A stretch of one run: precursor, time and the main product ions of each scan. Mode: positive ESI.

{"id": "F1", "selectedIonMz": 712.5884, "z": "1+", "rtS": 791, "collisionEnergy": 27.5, "mz": [54.325,57.286,66.663,91.952,114.338,136.608,140.148,160.621,168.938,216.611], "ab": [276,320,319,999,360,327,330,383,348,316]}

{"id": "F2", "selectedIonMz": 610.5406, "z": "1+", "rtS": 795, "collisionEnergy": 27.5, "mz": [91.951,281.216,299.259,312.357,321.241,346.336,368.317,449.115,555.672,610.542], "ab": [30,6,12,7,6,13,7,7,8,999]}

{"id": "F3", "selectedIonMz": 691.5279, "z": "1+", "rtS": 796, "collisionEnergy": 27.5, "mz": [91.951,173.139,200.841,353.247,372.387,592.930,617.997,691.530], "ab": [236,50,45,61,51,60,60,999]}

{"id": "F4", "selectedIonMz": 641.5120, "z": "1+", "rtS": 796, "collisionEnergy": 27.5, "mz": [57.904,91.948,91.954,176.042,180.057,367.173,524.350,641.513], "ab": [45,117,86,50,46,47,56,999]}

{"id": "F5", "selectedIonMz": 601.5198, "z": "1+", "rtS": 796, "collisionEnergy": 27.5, "mz": [57.070,67.055,69.070,71.086,81.070,83.086,91.948,91.954,95.086,97.102,109.102,280.167,529.170,601.519], "ab": [344,462,376,340,840,310,419,721,999,547,335,297,338,528]}

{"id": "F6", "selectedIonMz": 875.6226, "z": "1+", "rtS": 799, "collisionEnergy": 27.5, "mz": [79.050,86.097,91.949,91.955,146.983,172.043,184.074,443.817,520.356,624.571,748.563,807.635,814.529], "ab": [51,208,93,101,150,54,146,54,49,999,402,140,68]}

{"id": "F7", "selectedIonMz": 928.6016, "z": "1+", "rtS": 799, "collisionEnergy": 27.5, "mz": [86.097,90.974,91.952,142.176,146.983,645.157,677.551,756.310,777.869,801.538], "ab": [220,69,333,70,392,86,999,86,82,297]}

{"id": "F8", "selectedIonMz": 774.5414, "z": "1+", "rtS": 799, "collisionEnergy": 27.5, "mz": [74.932,91.952,136.845,157.194,167.981,184.074,185.078,268.917,349.065,491.154,774.541], "ab": [63,329,77,64,202,999,167,67,65,67,544]}

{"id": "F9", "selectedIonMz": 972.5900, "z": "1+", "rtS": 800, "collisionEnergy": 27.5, "mz": [91.950,146.983,646.558,653.551,777.538,869.162], "ab": [999,901,201,616,281,240]}

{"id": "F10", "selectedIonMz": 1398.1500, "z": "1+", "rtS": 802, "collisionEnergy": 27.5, "mz": [146.982,292.146,303.081,605.551,627.532,651.567,751.524,779.428,810.596,853.120], "ab": [999,227,182,419,693,214,350,283,263,186]}

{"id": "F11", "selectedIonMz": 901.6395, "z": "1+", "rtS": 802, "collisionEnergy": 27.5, "mz": [86.097,91.951,91.956,146.982,184.074,650.586,774.580,833.656,852.508], "ab": [204,299,95,125,534,999,556,134,92]}

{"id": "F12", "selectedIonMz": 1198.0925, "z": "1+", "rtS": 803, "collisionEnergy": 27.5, "mz": [609.537,610.542], "ab": [32,999]}

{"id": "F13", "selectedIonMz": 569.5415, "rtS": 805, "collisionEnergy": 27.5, "mz": [57.070,71.086,77.974,81.070,85.101,91.952,95.086,97.941,109.102,111.117,121.102,161.098,234.949,354.724,365.114,460.020,569.544], "ab": [638,514,258,335,354,796,720,273,422,299,378,329,342,373,310,376,999]}

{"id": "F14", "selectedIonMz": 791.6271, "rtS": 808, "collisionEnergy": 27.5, "mz": [58.911,74.890,91.953,103.991,184.074,185.077,186.078,214.856,252.269,262.254,263.257,264.269,264.296,265.272,282.280,283.283,737.830], "ab": [32,40,169,38,992,257,260,38,125,132,106,999,71,557,87,69,41]}

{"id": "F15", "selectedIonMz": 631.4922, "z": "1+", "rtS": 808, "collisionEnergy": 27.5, "mz": [62.987,79.945,91.953,167.127,477.378,543.440,554.536,631.491], "ab": [155,158,703,208,272,256,238,999]}

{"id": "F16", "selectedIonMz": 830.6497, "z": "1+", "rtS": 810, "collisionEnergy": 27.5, "mz": [91.951,184.075,281.080,311.360,339.310,468.375,779.568,830.651], "ab": [29,10,8,7,7,7,8,999]}

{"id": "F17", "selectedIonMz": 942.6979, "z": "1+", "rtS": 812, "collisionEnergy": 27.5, "mz": [91.948,91.954,184.075,219.175,361.275,394.823,667.388,884.480], "ab": [577,999,450,631,839,367,386,400]}

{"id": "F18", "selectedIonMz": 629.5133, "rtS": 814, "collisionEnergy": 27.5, "mz": [55.023,91.953,199.187,262.254,263.257,264.269,265.272,629.518], "ab": [122,672,198,327,199,999,744,928]}

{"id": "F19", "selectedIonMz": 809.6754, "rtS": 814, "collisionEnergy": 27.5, "mz": [72.942,86.097,91.949,91.955,146.982,157.980,160.133,184.074,200.091,264.271,265.270,626.578,750.561], "ab": [101,319,249,223,835,145,119,999,153,342,169,184,170]}

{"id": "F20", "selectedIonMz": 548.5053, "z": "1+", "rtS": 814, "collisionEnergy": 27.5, "mz": [55.108,91.951,123.384,161.715,367.276,498.230], "ab": [267,999,346,327,411,375]}

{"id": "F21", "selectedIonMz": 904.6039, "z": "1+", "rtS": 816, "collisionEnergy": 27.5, "mz": [81.059,86.097,91.949,91.954,146.982,169.195,415.438,494.237,631.567,653.446,653.549,737.701,777.542,836.619], "ab": [42,368,90,67,999,35,43,41,303,69,858,47,405,317]}

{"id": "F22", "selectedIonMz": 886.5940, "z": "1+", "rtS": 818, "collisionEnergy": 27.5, "mz": [62.885,91.950,222.015,658.299,744.909], "ab": [126,545,999,174,160]}

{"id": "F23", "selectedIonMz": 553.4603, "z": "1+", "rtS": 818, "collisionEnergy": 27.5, "mz": [91.954,118.887,363.898,497.380,553.461], "ab": [591,274,300,327,999]}

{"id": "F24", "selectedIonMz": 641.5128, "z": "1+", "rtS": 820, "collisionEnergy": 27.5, "mz": [57.070,71.086,74.034,85.101,91.948,91.953,233.191,330.103,461.913,470.742,641.516], "ab": [191,218,154,208,202,476,175,198,195,194,999]}

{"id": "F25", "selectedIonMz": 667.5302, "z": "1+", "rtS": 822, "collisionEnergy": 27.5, "mz": [57.034,57.070,57.073,71.086,91.949,91.955,106.920,126.975,667.525], "ab": [212,409,185,394,371,379,177,191,999]}

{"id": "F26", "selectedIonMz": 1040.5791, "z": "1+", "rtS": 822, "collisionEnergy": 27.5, "mz": [86.097,91.949,91.955,146.982,170.869,227.753,595.457,653.547,777.540,836.608,912.048], "ab": [252,653,536,867,228,245,254,999,528,725,257]}

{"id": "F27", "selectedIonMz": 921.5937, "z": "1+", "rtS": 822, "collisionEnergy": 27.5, "mz": [86.097,91.950,146.982,199.929,289.323,401.685,653.548,670.613,777.533], "ab": [349,999,940,245,256,267,593,736,414]}

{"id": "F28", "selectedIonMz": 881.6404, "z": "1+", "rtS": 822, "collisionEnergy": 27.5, "mz": [91.951,279.711,360.922,519.807], "ab": [999,230,254,301]}

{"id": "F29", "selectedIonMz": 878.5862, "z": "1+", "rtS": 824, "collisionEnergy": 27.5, "mz": [69.019,86.097,91.953,146.982,201.051,214.868,236.866,474.267,627.532,720.496,751.523,810.587], "ab": [160,286,682,999,183,170,202,207,975,214,462,261]}

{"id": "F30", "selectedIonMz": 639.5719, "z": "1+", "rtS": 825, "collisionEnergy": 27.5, "mz": [57.070,67.055,71.086,81.070,83.086,91.949,93.070,95.086,97.102,107.086,109.101,119.086,135.117,219.937,262.725,263.801,335.331,481.413], "ab": [533,406,999,706,591,955,693,779,538,471,532,591,641,473,436,407,619,430]}

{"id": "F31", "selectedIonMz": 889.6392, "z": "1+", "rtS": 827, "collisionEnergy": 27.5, "mz": [68.092,68.919,70.954,86.097,91.950,91.956,146.983,197.022,229.036,231.870,638.587,762.580,821.655], "ab": [36,36,47,190,181,73,147,38,42,43,999,469,127]}

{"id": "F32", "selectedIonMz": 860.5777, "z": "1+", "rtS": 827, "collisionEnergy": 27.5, "mz": [70.945,86.097,91.954,110.140,120.966,128.984,141.838,146.982,179.893,188.935,222.014,347.912,549.403,677.538,703.651], "ab": [52,106,215,57,154,69,76,140,70,66,999,63,72,169,73]}

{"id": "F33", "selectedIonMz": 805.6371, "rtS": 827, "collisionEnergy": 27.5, "mz": [73.994,91.949,91.955,146.982,160.170,184.074,201.849,271.738,329.082,340.711,805.637], "ab": [100,432,152,115,101,467,99,105,114,110,999]}

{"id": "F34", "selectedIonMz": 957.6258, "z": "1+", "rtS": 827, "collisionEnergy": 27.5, "mz": [86.097,91.881,91.953,102.874,155.187,313.244,638.587,701.916,762.577], "ab": [277,192,999,180,209,229,966,212,662]}

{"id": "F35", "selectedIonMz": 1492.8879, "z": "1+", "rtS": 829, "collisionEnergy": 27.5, "mz": [982.724,1185.799,1448.900], "ab": [83,999,39]}

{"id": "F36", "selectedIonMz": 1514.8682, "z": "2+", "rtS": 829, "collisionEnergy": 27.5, "mz": [209.961,352.063,820.696,881.880,982.720,1053.629,1185.796,1293.779,1496.846,1514.870,1779.429,2092.929,2780.411], "ab": [31,82,52,70,52,57,999,109,173,298,57,58,70]}

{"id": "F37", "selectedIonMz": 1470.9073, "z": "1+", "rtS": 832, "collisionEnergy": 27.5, "mz": [126.055,138.055,144.066,168.066,186.077,204.087,252.269,264.269,282.279,290.088,366.141,600.609,618.620,780.667], "ab": [276,213,255,102,587,999,69,853,108,157,43,61,144,42]}

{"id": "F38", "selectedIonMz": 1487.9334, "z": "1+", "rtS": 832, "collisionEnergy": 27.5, "mz": [126.055,138.055,144.066,168.066,186.077,204.087,264.269,282.279,290.087,308.098,366.139,600.606,618.622,780.673], "ab": [200,159,158,77,471,999,564,58,164,35,50,50,142,31]}

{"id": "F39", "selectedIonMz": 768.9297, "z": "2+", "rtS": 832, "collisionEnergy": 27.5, "mz": [131.181,131.756,132.988,184.074,208.874,289.588,352.062,352.103,442.261,759.918,768.930,850.077,982.710,1185.555,1185.799,1186.791,1496.832,1514.846], "ab": [48,59,85,210,44,40,724,56,37,45,150,41,145,55,999,162,59,95]}

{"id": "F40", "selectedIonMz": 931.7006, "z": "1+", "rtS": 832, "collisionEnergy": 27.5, "mz": [89.060,91.952,111.975,146.982,335.219,651.454,868.044,931.709], "ab": [205,999,173,218,275,234,233,980]}

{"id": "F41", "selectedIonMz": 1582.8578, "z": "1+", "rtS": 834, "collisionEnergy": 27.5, "mz": [136.577,149.325,165.004,229.933,268.308,352.064,392.263,744.782,814.157,1012.017,1040.206,1185.792], "ab": [88,102,124,119,154,198,164,201,182,207,200,999]}

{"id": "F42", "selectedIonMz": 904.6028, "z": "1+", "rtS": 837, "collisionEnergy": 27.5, "mz": [73.946,86.097,91.950,146.982,253.788,631.562,653.542,777.548,883.354], "ab": [170,601,757,902,206,420,999,344,218]}

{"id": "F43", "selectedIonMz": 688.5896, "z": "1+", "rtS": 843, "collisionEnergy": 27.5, "mz": [63.076,77.905,83.112,90.090,91.947,91.954,105.071,170.101,271.085], "ab": [365,423,420,370,772,999,401,410,446]}

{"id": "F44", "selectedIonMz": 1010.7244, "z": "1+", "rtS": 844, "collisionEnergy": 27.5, "mz": [70.890,81.070,91.949,91.954,219.175,402.380,430.742,547.814,651.537,779.511,874.571,1008.388], "ab": [105,175,136,324,186,134,129,122,999,166,153,147]}

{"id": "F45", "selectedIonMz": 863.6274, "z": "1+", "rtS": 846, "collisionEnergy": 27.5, "mz": [86.097,91.949,146.982,242.780,365.910,570.273,589.331,592.027,612.570,736.559,761.482], "ab": [341,516,371,194,217,191,230,222,999,655,202]}

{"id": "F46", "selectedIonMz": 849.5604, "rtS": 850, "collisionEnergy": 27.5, "mz": [86.097,184.074,185.077,849.553], "ab": [40,999,119,61]}

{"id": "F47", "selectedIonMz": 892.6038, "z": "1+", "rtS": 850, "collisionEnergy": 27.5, "mz": [71.878,86.097,91.954,138.905,146.982,184.074,235.099,247.078,274.225,297.070,520.298,619.563,641.553,641.642,734.797,765.534,778.829,824.597], "ab": [165,474,482,189,999,764,158,163,194,173,199,329,978,208,193,362,233,290]}

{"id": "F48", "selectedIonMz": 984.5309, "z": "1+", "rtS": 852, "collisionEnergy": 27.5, "mz": [91.950,121.977,135.897,167.980,209.066,372.729,392.342,614.202,620.503,761.910,848.555], "ab": [206,45,44,125,46,49,55,54,55,54,999]}

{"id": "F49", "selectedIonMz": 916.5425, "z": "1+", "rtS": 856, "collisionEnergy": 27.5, "mz": [91.950,167.980,184.073,185.992,235.167,294.090,344.710,431.983,525.631,848.557], "ab": [242,132,63,70,58,69,61,54,59,999]}

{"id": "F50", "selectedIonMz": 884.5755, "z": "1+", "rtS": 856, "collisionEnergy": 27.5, "mz": [68.060,86.078,91.949,243.996,314.670,614.347,723.874,884.578], "ab": [63,68,222,152,109,93,95,999]}

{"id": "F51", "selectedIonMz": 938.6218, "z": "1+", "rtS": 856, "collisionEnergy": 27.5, "mz": [81.056,86.097,91.950,146.982,216.962,336.843,439.923,478.853,687.569,719.697,811.564,854.923], "ab": [174,296,925,347,203,204,202,212,532,252,999,221]}

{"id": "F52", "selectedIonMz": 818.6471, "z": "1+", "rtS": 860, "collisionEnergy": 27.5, "mz": [90.961,91.954,184.074,387.747,818.651], "ab": [44,107,999,37,892]}

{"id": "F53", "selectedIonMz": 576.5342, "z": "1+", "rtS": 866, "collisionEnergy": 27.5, "mz": [85.877,91.950,91.956,98.039,134.119,173.986,177.805,181.202,233.236,240.107], "ab": [319,999,282,310,345,422,310,341,347,387]}

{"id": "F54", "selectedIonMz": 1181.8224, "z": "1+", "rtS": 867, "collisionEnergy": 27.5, "mz": [91.948,91.954,118.032,262.242,636.629,866.661,922.883,1124.430], "ab": [999,736,384,408,505,501,471,493]}

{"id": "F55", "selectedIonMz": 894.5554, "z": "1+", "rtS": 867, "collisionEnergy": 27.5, "mz": [68.042,91.950,144.165,214.171,479.852,604.368,826.574], "ab": [102,514,104,133,120,168,999]}

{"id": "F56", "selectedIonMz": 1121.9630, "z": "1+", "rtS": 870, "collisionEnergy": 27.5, "mz": [86.886,91.953,139.055,161.947,194.237,544.590,553.459,591.500,622.001,1103.379], "ab": [190,276,153,178,146,159,614,999,173,175]}

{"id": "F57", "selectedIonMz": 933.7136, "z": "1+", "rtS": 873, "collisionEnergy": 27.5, "mz": [73.067,91.951,127.860,147.000,147.822,198.938,277.790,300.204,337.237,653.472,933.717], "ab": [75,394,90,78,82,92,102,95,212,189,999]}

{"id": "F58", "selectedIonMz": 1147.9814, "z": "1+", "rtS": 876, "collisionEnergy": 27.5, "mz": [91.949,120.973,125.078,222.801,329.735,553.462,617.514,965.918,1091.163], "ab": [64,35,37,35,51,167,999,44,48]}

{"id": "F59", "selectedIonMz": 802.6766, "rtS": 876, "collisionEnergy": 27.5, "mz": [86.097,91.949,184.074,185.078,186.079,622.613], "ab": [41,40,999,89,50,32]}

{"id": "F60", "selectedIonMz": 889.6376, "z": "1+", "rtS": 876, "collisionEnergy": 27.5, "mz": [86.097,91.949,146.983,638.584,762.581,821.649], "ab": [277,408,245,999,559,121]}

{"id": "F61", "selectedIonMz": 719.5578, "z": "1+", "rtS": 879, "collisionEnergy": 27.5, "mz": [91.952,168.217,184.074,380.092,388.263,391.290,423.946,453.418,719.566], "ab": [883,152,150,155,132,134,125,131,999]}

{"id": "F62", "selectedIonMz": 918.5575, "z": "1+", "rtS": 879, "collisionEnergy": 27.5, "mz": [91.949,135.160,167.980,184.074,233.771,277.014,385.433,640.972,850.572], "ab": [148,47,99,180,65,50,57,59,999]}

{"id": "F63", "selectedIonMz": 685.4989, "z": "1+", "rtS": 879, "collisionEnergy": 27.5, "mz": [69.095,79.967,91.948,91.953,108.967,113.088,169.103], "ab": [330,354,418,999,330,339,358]}

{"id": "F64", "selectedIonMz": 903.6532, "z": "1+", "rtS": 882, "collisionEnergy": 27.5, "mz": [86.097,91.953,146.982,612.612,652.603,776.595,835.669], "ab": [241,50,164,36,999,592,148]}

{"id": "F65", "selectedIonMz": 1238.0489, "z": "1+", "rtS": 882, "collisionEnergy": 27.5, "mz": [91.951,101.983,141.815,153.051,231.793,251.090,311.719,442.255,442.314,580.675,617.514,643.528,652.604,710.804,945.938], "ab": [217,46,49,46,52,42,51,46,50,53,616,999,81,55,50]}

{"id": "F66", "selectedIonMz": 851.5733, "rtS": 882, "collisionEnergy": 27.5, "mz": [86.097,162.956,184.074,185.078,851.562], "ab": [65,64,999,110,36]}

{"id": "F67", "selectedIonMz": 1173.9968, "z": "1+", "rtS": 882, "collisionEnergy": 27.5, "mz": [91.953,98.951,131.148,210.236,354.375,372.402,643.526], "ab": [776,234,239,264,276,252,999]}

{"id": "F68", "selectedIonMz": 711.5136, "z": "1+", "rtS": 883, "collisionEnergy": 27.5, "mz": [91.954,117.995,251.103,266.783,513.988,595.412], "ab": [999,607,609,516,529,565]}

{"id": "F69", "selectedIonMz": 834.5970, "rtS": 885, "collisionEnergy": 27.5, "mz": [86.097,91.948,91.954,105.096,146.983,147.998,175.095,184.074,446.995,577.474,652.602], "ab": [110,106,150,55,95,60,54,999,62,65,213]}

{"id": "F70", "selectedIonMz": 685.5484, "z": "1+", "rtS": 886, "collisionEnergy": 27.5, "mz": [91.954,137.170,152.082,326.167,552.328], "ab": [999,349,331,294,346]}

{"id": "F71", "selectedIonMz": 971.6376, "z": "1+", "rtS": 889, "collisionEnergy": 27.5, "mz": [86.097,91.951,146.982,184.145,652.602,776.596,835.669], "ab": [205,152,110,34,999,606,178]}

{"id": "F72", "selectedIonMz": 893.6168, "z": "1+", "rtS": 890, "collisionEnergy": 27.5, "mz": [86.097,91.953,94.951,169.116,181.824,184.074,222.056,262.114,291.120,319.147,652.602,776.593,835.665], "ab": [220,341,86,94,108,474,99,99,102,108,999,559,217]}

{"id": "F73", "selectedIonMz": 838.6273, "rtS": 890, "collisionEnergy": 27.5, "mz": [86.097,87.100,91.953,146.982,184.074,615.617,653.607,654.610,655.613,778.592,779.605], "ab": [329,86,69,361,224,42,216,342,999,86,375]}

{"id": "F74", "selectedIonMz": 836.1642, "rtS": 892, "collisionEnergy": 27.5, "mz": [86.097,91.951,146.982,612.608,652.602,652.713,653.605,776.596,777.597], "ab": [329,79,284,37,999,35,270,260,70]}

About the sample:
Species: Mus musculus
Acquired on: Thermo Q Exactive Orbitrap
Medium: control diet
Treatment: dimethyl fumarate
Material: blood plasma
This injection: diet: ctrl; chromatography: Reversed phase; Thermo Acclaim C30 (150 x 2.1mm,3um); sample source: Plasma
Dataset: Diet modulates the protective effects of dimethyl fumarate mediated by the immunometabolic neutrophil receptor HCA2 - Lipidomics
